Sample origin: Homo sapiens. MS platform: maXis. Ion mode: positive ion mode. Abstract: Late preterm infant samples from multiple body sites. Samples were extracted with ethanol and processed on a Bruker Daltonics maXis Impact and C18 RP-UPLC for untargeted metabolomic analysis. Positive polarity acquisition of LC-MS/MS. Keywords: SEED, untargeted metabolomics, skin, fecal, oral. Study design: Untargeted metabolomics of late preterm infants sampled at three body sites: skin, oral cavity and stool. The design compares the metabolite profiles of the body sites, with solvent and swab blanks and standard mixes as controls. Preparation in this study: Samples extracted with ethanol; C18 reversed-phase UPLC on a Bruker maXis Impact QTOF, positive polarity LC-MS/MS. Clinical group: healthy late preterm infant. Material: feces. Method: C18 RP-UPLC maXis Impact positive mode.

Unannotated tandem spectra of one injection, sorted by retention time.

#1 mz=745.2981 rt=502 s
745.2975 100
743.4722 1
741.9651 1
741.4634 1
731.5115 2
365.1468 1
359.0723 2
358.0669 3
357.0703 9
356.0717 3
355.0671 2
300.0682 1
184.0738 2
147.0480 3
133.0846 1
85.1005 1

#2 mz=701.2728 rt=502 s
701.2711 100
699.4294 1
698.9467 1
697.9384 1
697.4449 1
687.4840 2
359.0668 1
358.0659 1
357.0694 3
356.0745 1
355.0706 1
177.1124 1

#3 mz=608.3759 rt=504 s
608.3746 100
603.4126 5
577.3987 6
559.3892 5
551.3018 3
543.2308 3
533.3672 7
499.1994 6
489.3402 8
471.3364 5
455.1646 4
445.3181 11
411.1404 7
401.2927 7
367.1131 7
355.0766 3
337.1038 3
323.0856 4
177.1143 3
169.0267 5
133.0879 4
117.0912 3

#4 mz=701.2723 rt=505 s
701.2715 100
698.4398 3
697.9272 2
697.4418 2
687.4802 4
663.8885 5
365.1357 4
357.0702 5
177.1132 2
124.9994 2

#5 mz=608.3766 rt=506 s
608.3765 100
603.4050 5
577.3905 4
559.3831 6
551.2971 6
543.2249 5
533.3712 6
515.3577 5
489.3406 7
471.3329 5
455.1659 5
445.3157 8
427.3046 6
411.1392 9
367.1143 5
356.0728 5
355.0706 11
337.1089 5
175.1346 5
169.0260 4
133.0894 5
125.0003 8

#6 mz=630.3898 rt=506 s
630.3882 100
628.4061 3
627.4429 5
621.4220 7
603.4179 3
597.3583 4
587.2518 5
577.4010 8
559.3842 3
543.2202 3
534.3715 3
533.3630 9
489.3412 7
463.2478 4
455.1685 5
445.3192 5
427.3057 4
411.1407 5
367.1208 6
169.0292 6
133.0869 6
124.9979 3

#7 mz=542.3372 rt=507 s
542.3350 100
539.3605 4
533.3718 11
515.3608 6
500.1874 4
499.1924 7
489.3408 5
455.1707 8
445.3166 12
411.1441 10
401.2865 10
383.2720 5
367.1158 16
357.2624 7
337.1078 14
331.1790 4
323.0883 8
287.1479 5
223.0616 4
169.0280 4
133.0857 5
124.9998 10

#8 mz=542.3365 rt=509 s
542.3376 100
533.3690 6
516.3582 5
515.3612 14
499.1946 8
489.3406 11
481.2533 7
471.3315 6
456.1606 5
455.1664 8
446.3195 7
445.3131 16
437.2411 6
411.1438 12
401.2902 14
367.1154 15
337.1040 11
323.0883 15
169.0289 5
133.0847 6
125.0006 13
89.0606 7

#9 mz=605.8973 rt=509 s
603.4146 47
577.3984 37
559.3837 26
543.2220 28
533.3708 53
515.3639 23
499.1890 24
489.3383 21
471.3256 23
455.1653 47
445.3187 26
427.3112 20
411.1408 37
367.1145 29
365.1394 100
337.1066 24
323.0880 20
309.2807 59
261.1113 50
133.0861 29
125.0011 36
89.0602 42

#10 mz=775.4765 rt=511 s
775.4764 100
773.5479 2
773.4620 4
337.1099 2
184.0772 4
169.0292 2
133.0856 1

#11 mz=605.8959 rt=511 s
604.3806 15
603.4074 17
577.4001 34
559.3642 15
551.2998 15
533.3624 37
499.1964 21
489.3410 30
455.1687 26
445.3181 34
411.1373 28
366.1400 22
365.1411 78
357.2361 33
339.2253 70
337.1091 15
310.2878 16
309.2819 100
261.1110 35
169.0293 15
133.0862 23
85.1020 19

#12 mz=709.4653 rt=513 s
709.4677 100
707.9256 6
707.4930 5
707.4159 10
706.4142 3
507.2641 2
481.2541 3
446.3196 2
445.3156 6
402.2956 3
401.2903 19
367.1228 4
366.1406 15
365.1381 75
357.2635 4
339.2500 3
338.1103 2
337.1064 9
323.0891 12
279.0626 3
157.1230 2
117.0897 2

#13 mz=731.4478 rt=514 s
731.4476 100
729.9316 4
729.4368 4
415.2437 2
337.1084 3
233.0623 2
185.0788 1
184.0745 28
177.1142 1
124.9992 2

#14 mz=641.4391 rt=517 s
641.4405 100
639.4030 1
638.3913 1
637.8989 1
563.3760 1
505.3337 2
447.2960 2
389.2555 2
338.1105 1
337.1055 7
331.2112 1
327.1977 1
325.1987 5
313.2057 1
255.1586 1
233.1794 1
175.1315 2
157.1033 2
117.0918 4

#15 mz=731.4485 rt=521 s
731.4470 100
729.4958 2
415.2469 2
337.1053 2
308.0952 1
185.0729 2
184.0742 49
177.1130 2
141.1675 1
133.0846 2
99.1140 1

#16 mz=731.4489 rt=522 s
731.4485 100
729.4505 2
366.1455 1
337.1033 2
185.0789 2
184.0750 46
184.0281 1
177.1167 1
133.0868 3
125.0026 2

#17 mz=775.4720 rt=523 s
775.4744 100
415.2458 1
337.1065 2
184.0742 4
99.1178 1

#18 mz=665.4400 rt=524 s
665.4376 100
663.4593 11
663.3958 6
662.4771 4
437.2157 4
401.2891 6
393.2039 5
375.1884 3
365.1354 5
357.2676 11
349.1747 3
337.1028 5
325.2021 6
313.2346 8
311.2958 3
295.2248 5
279.0624 6
175.1321 4
145.1247 3
117.0926 4

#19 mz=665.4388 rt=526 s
665.4384 100
663.4689 12
663.3928 5
437.2302 4
393.2092 4
389.2507 5
366.1533 4
365.1346 8
357.2616 12
337.1059 5
331.2056 4
325.2040 4
313.2367 6
279.0613 8
186.1254 4
175.1322 4
136.0602 4
117.0919 8

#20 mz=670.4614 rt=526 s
670.4596 100
668.4481 4
667.4482 7
667.4053 3
563.3805 2
365.1391 5
337.1082 5
325.1991 3
175.1331 5
117.0922 7

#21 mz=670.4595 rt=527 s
670.4595 100
668.6187 1
668.4353 1
667.4371 2
667.3907 1
632.1699 1
631.1659 2
621.4202 2
505.3485 1
448.3082 1
447.2993 2
389.2545 2
365.1371 3
337.1080 2
331.2126 1
325.2024 2
313.1956 1
233.1762 2
186.1243 3
175.1358 3
157.1063 1
117.0912 3

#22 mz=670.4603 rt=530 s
670.4603 100
667.4561 2
632.1710 2
631.1701 2
621.4203 2
563.3861 1
506.3362 1
505.3361 3
447.2964 2
407.2035 1
389.2520 4
365.1371 2
337.1077 1
331.2152 2
325.1972 1
313.2020 1
233.1754 1
186.1266 2
175.1339 3
163.0768 1
117.0916 1
115.0769 1

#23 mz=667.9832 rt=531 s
666.4435 42
665.4414 100
632.1783 15
631.1666 33
621.4167 9
563.3781 12
506.3389 11
505.3415 13
447.2919 20
389.2515 12
365.1348 11
357.2661 13
337.1110 15
331.2155 15
313.2335 10
313.2013 11
279.0642 13
186.1240 13
175.1347 15
157.1021 12
117.0917 8
115.0766 8

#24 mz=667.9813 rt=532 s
666.4420 52
665.4396 100
665.3648 9
632.1610 9
631.1641 24
629.1580 7
621.4208 8
563.3807 15
505.3385 14
365.1384 21
357.2646 18
337.1069 14
331.2235 8
325.1990 13
313.1950 10
291.2174 8
279.0680 9
186.1234 8
175.1350 13
117.0927 24
115.0784 10
81.0302 10

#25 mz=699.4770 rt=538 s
699.4788 100
697.4852 3
621.4199 2
447.2905 4
445.2803 2
389.2487 3
337.1019 5
311.2917 2
233.1785 4
186.1276 3
184.0731 3
175.1328 5
157.1071 4
117.0914 7
115.0739 2
99.0791 3
87.0445 3

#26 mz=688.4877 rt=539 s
686.4742 35
679.4604 43
645.1879 32
644.1894 41
621.4164 34
563.3752 46
506.3359 32
505.3315 64
448.2951 35
447.2913 96
389.2535 74
371.2376 31
337.1052 44
331.2106 40
313.1964 40
233.1752 47
175.1337 100
157.1220 38
117.0897 90
115.0735 46
99.0808 38
87.0436 32

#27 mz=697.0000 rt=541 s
695.4575 28
679.4590 36
622.4130 22
621.4215 52
563.3801 46
505.3376 70
448.2976 23
447.2943 53
445.2646 20
390.2583 29
389.2508 77
337.1089 32
331.2094 22
313.1945 35
311.2959 26
233.1753 40
186.1222 55
175.1331 100
157.1036 40
117.0902 95

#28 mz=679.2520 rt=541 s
641.1951 3
367.1425 3
366.1393 22
365.1363 100
338.1086 11
337.1048 50
117.0902 3
108.0846 2
87.0436 3

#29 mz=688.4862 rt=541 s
679.4573 45
622.4222 21
621.4178 63
564.3848 20
563.3773 56
505.3355 74
448.3020 25
447.2918 73
389.2531 77
371.2426 33
331.2069 32
331.1057 23
313.2028 22
233.1771 41
215.1466 21
186.1250 27
175.1331 82
157.1233 23
157.1031 20
117.0906 100
115.0746 32
99.0810 31

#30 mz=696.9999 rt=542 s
694.4637 36
693.4536 30
679.4556 23
621.4185 46
564.3779 14
563.3697 41
505.3346 42
447.2900 45
389.2536 41
337.1052 16
331.2061 18
313.1983 21
255.1579 12
233.1750 39
215.1500 14
186.1216 47
175.1333 67
157.1027 25
117.0897 100
115.0756 21
87.0424 13

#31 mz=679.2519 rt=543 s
641.1904 3
367.1435 3
366.1386 26
365.1364 100
339.1098 2
338.1071 11
337.1052 46
175.1344 3

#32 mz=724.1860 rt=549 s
679.4664 41
621.4247 54
621.3258 26
563.3800 29
525.8459 31
525.3532 28
505.3392 55
496.3376 52
467.8080 50
467.3113 32
447.2938 38
438.2843 66
409.7701 24
409.2721 35
389.2507 46
380.2523 52
331.2144 23
313.2031 31
215.1428 29
175.1311 66
157.1225 26
117.0914 100

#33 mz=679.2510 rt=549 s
367.1437 4
366.1394 21
365.1362 100
338.1077 10
337.1051 49

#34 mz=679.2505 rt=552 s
367.1431 3
366.1390 22
365.1366 100
338.1081 10
337.1051 50

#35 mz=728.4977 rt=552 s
728.4987 100
726.8417 6
726.5018 12
726.1667 27
725.8336 42
725.4990 37
679.4636 3
621.4163 3
563.3747 3
506.3347 2
505.3377 4
448.3033 1
447.2929 6
389.2516 5
331.2121 1
313.1967 2
233.1721 2
186.1242 2
184.0735 5
175.1325 3
157.1036 2
117.0901 5

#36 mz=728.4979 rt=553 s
728.4993 100
726.8329 4
726.5037 8
726.1697 22
725.8334 31
725.4986 26
679.4590 2
622.4260 1
621.4163 3
563.3810 3
505.3347 3
447.2924 5
445.2663 1
389.2504 4
337.1031 1
331.2086 1
313.2004 1
244.1678 1
184.0745 2
175.1331 4
157.1021 2
117.0919 4

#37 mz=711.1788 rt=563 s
707.4937 13
679.4644 20
505.3399 14
447.2910 36
389.2464 34
367.1443 18
366.1396 78
365.1369 100
337.1046 27
331.2105 16
233.1768 48
195.1528 19
186.1262 26
175.1343 44
166.1284 27
157.1225 36
137.1069 39
117.0913 63
115.0756 42
108.0872 35
99.0803 27
87.0412 17

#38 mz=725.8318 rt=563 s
725.8333 100
723.3931 4
679.4571 6
621.4179 6
563.3746 4
554.8770 3
525.8533 4
525.3481 4
505.3401 4
496.8331 3
496.3267 6
467.3106 7
447.2921 7
438.2922 7
409.2760 4
389.2496 5
351.2302 5
337.1098 5
244.1676 3
175.1324 5
157.1038 4
117.0906 5

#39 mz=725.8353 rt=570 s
725.8337 100
679.4647 8
621.4189 7
563.3795 5
525.8591 3
505.3340 4
496.8321 5
496.3313 8
467.8116 6
467.3129 5
447.2935 8
438.2878 6
409.7739 3
409.2707 7
389.2551 4
380.7474 3
380.2511 7
313.1992 3
233.1741 3
175.1318 7
157.1211 3
117.0905 9

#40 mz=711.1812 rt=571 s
707.4888 9
679.4620 16
563.3784 14
506.3327 9
505.3388 17
447.2963 17
389.2504 22
367.1432 15
366.1404 62
365.1360 100
337.1049 22
262.2514 11
233.1750 17
195.1484 21
175.1324 37
166.1262 19
157.1232 31
137.1077 13
117.0902 42
115.0761 21
108.0858 51
99.0792 23

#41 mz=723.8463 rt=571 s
721.4906 32
679.4671 62
621.4283 53
563.3751 64
525.3505 45
505.3357 46
496.3328 57
467.8138 47
467.3110 100
447.2933 93
438.7930 54
438.2905 59
409.2698 55
389.2563 35
380.7457 33
380.2479 60
331.2081 31
313.2003 48
186.1259 39
175.1325 54
117.0909 89
99.0801 36

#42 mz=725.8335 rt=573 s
725.8322 100
679.4653 5
621.4224 3
583.3830 4
563.3804 7
505.3376 5
496.8319 5
496.3292 7
467.8115 4
467.3060 7
447.2941 7
438.2825 5
409.2675 6
390.2570 3
389.2465 5
380.7451 4
380.2482 5
351.2225 3
313.1996 3
186.1235 5
175.1340 5
117.0866 3

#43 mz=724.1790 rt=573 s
679.4569 49
621.4229 77
563.3766 48
525.3550 45
505.3378 82
496.8322 45
496.3282 77
467.8094 52
467.3124 98
447.2939 52
438.2852 69
409.2703 70
389.2492 62
380.2489 74
371.2406 41
351.2287 42
313.1959 41
175.1336 75
174.0686 36
157.1035 51
117.0906 100
99.0794 38

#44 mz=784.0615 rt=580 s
737.5167 33
725.8277 24
679.4600 44
621.4141 40
563.3775 66
506.3420 27
505.3365 71
503.3202 26
448.3044 20
447.2953 81
445.2724 29
389.2516 48
337.1087 32
331.2008 20
233.1751 36
215.1420 25
186.1238 43
184.0725 100
175.1331 69
157.1239 27
117.0899 78
115.0756 32

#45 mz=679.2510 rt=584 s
367.1430 4
366.1393 22
365.1367 100
338.1071 11
337.1051 46

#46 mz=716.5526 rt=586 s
698.5586 9
563.3828 6
537.5051 8
536.5068 19
525.3557 7
520.5078 7
519.4967 8
518.4932 23
506.4927 10
505.3311 7
467.8161 6
467.3048 7
447.2931 9
438.7888 6
438.2876 13
409.2695 6
282.2803 15
272.2565 7
265.2724 18
264.2694 100
252.2691 15
117.0907 7

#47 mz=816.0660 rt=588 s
816.0641 100
814.5550 8
795.5427 3
738.4946 2
737.5048 3
679.4590 4
621.4155 3
564.3757 2
563.3816 6
505.3315 5
448.2957 3
447.2891 8
389.2523 6
337.1036 5
331.2099 2
233.1725 2
215.1489 2
186.1254 5
184.0760 2
175.1364 4
157.1199 2
117.0911 6

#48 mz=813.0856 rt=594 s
796.5451 44
795.5482 33
737.4966 99
679.4586 57
622.4219 46
621.4117 62
563.3718 95
505.3344 94
448.2977 32
447.2934 100
389.2556 69
337.1031 54
313.2048 38
233.1761 60
204.1566 34
186.1236 90
175.1313 61
157.1265 42
157.1014 35
117.0907 81
99.0806 41
87.0435 30

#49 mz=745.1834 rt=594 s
745.1809 100
737.4955 3
679.4625 4
621.4224 5
583.3883 3
563.3800 6
554.3760 3
496.3319 9
467.8235 4
467.3085 6
447.2975 5
438.7910 4
438.2867 8
409.2647 6
389.2505 5
380.7466 7
380.2510 4
337.1064 3
331.2063 4
228.8202 4
175.1334 7
117.0919 5

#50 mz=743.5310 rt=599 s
740.5662 47
737.5027 62
679.4620 44
621.4244 37
563.3759 62
554.3753 49
525.8535 51
525.3489 57
505.3310 44
496.3328 45
467.3076 45
447.2926 55
438.7870 37
438.2909 64
409.2691 54
389.2498 42
380.2448 37
351.2259 47
262.2542 100
175.1337 69
117.0902 100
99.0802 39

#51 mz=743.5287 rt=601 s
737.5008 82
679.4490 82
621.4232 81
612.9221 38
563.3777 81
554.3740 46
525.3510 88
505.3324 67
496.8304 58
496.3372 60
467.3106 76
447.2955 73
438.2877 92
409.2614 57
389.2498 65
380.2510 53
262.2551 100
233.1747 62
186.1271 51
175.1336 37
157.1232 36
117.0894 64

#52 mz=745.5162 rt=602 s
745.5163 100
738.5075 8
737.5021 11
679.4594 10
621.4165 10
563.3753 7
554.3746 12
525.3516 9
505.3346 8
496.8334 9
496.3327 15
467.8132 10
467.3094 13
447.2961 12
438.2866 14
409.7709 7
409.2687 9
389.2534 10
262.2526 16
186.1248 9
175.1309 7
117.0916 12

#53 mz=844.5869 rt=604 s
844.5847 100
796.5501 4
737.4944 3
680.4615 3
679.4591 6
622.4260 4
621.4189 6
563.3762 5
506.3344 3
505.3370 6
503.3267 3
448.2842 3
447.2932 6
389.2519 4
337.1036 4
233.1748 3
186.1227 4
175.1318 5
157.1031 4
117.0909 7
115.0750 4
99.0798 2

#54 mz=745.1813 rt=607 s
745.1818 100
737.5015 10
679.4559 9
621.4194 6
563.3800 8
525.3571 8
505.3349 6
496.8323 7
496.3337 10
467.3130 12
447.2943 10
438.7893 5
438.2893 15
409.2633 9
389.2469 8
351.2238 5
313.1982 5
186.1255 6
175.1331 6
157.1234 5
117.0914 14
115.0760 5

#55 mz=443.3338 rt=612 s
443.3346 100
441.3183 4
440.5212 4
389.1696 12
333.1077 7
315.0994 7
259.0322 8
177.0303 4

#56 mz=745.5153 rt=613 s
745.5157 100
737.5034 14
679.4590 10
621.4186 9
563.3762 7
554.3798 10
525.8521 11
525.3521 11
505.3342 12
496.8353 8
496.3279 18
467.8147 8
467.3100 17
447.2930 16
438.2886 10
409.2662 15
389.2527 8
313.2018 6
175.1341 11
157.1219 8
117.0907 11
108.0858 7

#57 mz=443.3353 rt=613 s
443.3345 100
441.3170 5
389.1688 16
333.1053 9
315.0964 9
259.0399 4
179.0664 10

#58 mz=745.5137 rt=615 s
745.5134 100
737.4979 11
679.4557 12
621.4266 8
583.3961 8
563.3806 8
525.3532 10
505.3361 10
496.3325 13
467.8144 9
467.3110 17
447.2966 15
438.7904 8
438.2924 15
409.7702 6
409.2695 18
389.2532 8
380.2488 9
233.1760 8
175.1347 10
117.0897 10
99.0819 7

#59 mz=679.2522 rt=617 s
367.1425 4
366.1393 18
365.1369 100
338.1106 8
337.1051 55

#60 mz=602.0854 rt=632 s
554.3802 20
505.3385 23
496.3228 24
467.3161 27
409.7648 24
409.2756 24
324.2560 19
323.2552 100
319.1938 20
233.1730 20
175.1319 24
117.0886 31

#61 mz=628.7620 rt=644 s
628.7633 100
621.4114 11
563.3806 10
525.3510 6
505.3283 16
467.8126 8
447.2917 12
438.2931 6
409.2662 12
389.2586 13
342.2203 6
290.1581 6
261.1371 7
251.0585 6
233.1126 6
232.1146 14
203.0919 6
186.1242 8
174.0729 16
117.0899 8

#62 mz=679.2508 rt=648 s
367.1425 5
366.1390 21
365.1364 100
338.1085 8
337.1052 52

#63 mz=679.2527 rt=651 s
367.1451 5
366.1379 19
365.1363 100
339.1077 2
338.1093 9
337.1050 52
243.0987 2
